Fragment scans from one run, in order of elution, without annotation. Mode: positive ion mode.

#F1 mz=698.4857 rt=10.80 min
TRACE (≤ 4 %) at m/z 83.085, 95.085, 127.015, 175.149, 696.450.
MINOR (4–15 %) at m/z 81.071, 123.114, 135.116, 183.044, 239.238, 263.238, 313.275, 337.282, 575.442.
MAJOR (15–50 %) at m/z 576.506.
DOMINANT (> 50 %) at m/z 184.072, 575.504, 698.489.

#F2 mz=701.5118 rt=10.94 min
TRACE (≤ 4 %) at m/z 95.087, 263.237, 401.350.
MINOR (4–15 %) at m/z 109.100, 183.040, 239.238, 313.276, 337.271, 577.507.
MAJOR (15–50 %) at m/z 576.506.
DOMINANT (> 50 %) at m/z 184.073, 575.503.

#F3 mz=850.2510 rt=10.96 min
MINOR (4–15 %) at m/z 225.042, 281.053, 341.017, 360.027, 361.026, 372.103, 430.092, 445.122.
MAJOR (15–50 %) at m/z 223.063, 285.007, 299.061, 356.071, 357.068, 359.030, 371.101, 429.087, 685.537.
DOMINANT (> 50 %) at m/z 355.070.

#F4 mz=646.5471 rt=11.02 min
MINOR (4–15 %) at m/z 644.549.
DOMINANT (> 50 %) at m/z 646.545.

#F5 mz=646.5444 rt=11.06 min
MINOR (4–15 %) at m/z 645.433.
MAJOR (15–50 %) at m/z 646.547.
DOMINANT (> 50 %) at m/z 645.542.

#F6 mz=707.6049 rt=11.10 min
TRACE (≤ 4 %) at m/z 192.004, 467.255, 583.472, 645.552, 646.556, 705.478.
MINOR (4–15 %) at m/z 184.075, 185.078.
MAJOR (15–50 %) at m/z 705.591.
DOMINANT (> 50 %) at m/z 707.607.

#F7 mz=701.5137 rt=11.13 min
MINOR (4–15 %) at m/z 109.097, 183.039, 239.238, 263.234, 577.511, 699.597.
MAJOR (15–50 %) at m/z 313.275, 576.510.
DOMINANT (> 50 %) at m/z 184.074, 575.503.

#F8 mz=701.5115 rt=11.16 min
MINOR (4–15 %) at m/z 81.071, 124.999, 135.118, 183.041, 239.237, 263.238, 313.275, 337.275, 577.505, 645.548.
DOMINANT (> 50 %) at m/z 184.073, 575.505, 576.507.

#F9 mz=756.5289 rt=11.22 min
MINOR (4–15 %) at m/z 184.075, 575.505.
DOMINANT (> 50 %) at m/z 756.527.

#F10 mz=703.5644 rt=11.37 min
MINOR (4–15 %) at m/z 80.948, 183.041, 305.244, 644.545, 646.548, 701.451.
MAJOR (15–50 %) at m/z 184.075, 422.313, 576.509, 643.543, 645.544.
DOMINANT (> 50 %) at m/z 421.306, 575.503, 703.564.

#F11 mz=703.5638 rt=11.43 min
TRACE (≤ 4 %) at m/z 82.945, 95.085, 183.045, 305.249, 313.272, 361.286, 423.314.
MINOR (4–15 %) at m/z 80.948, 184.074, 575.503, 576.509, 644.544, 645.548, 646.543.
MAJOR (15–50 %) at m/z 422.311, 643.543.
DOMINANT (> 50 %) at m/z 421.308, 703.563.

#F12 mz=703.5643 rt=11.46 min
TRACE (≤ 4 %) at m/z 95.088, 313.273, 337.276, 361.289, 423.312, 577.505, 646.542.
MINOR (4–15 %) at m/z 184.075, 305.247, 575.501, 576.506, 644.547, 645.545.
MAJOR (15–50 %) at m/z 422.309, 643.541.
DOMINANT (> 50 %) at m/z 421.308, 703.564.

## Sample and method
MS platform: maXis
This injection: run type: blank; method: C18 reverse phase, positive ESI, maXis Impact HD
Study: GFOP - Food - Italy - Italy plate2
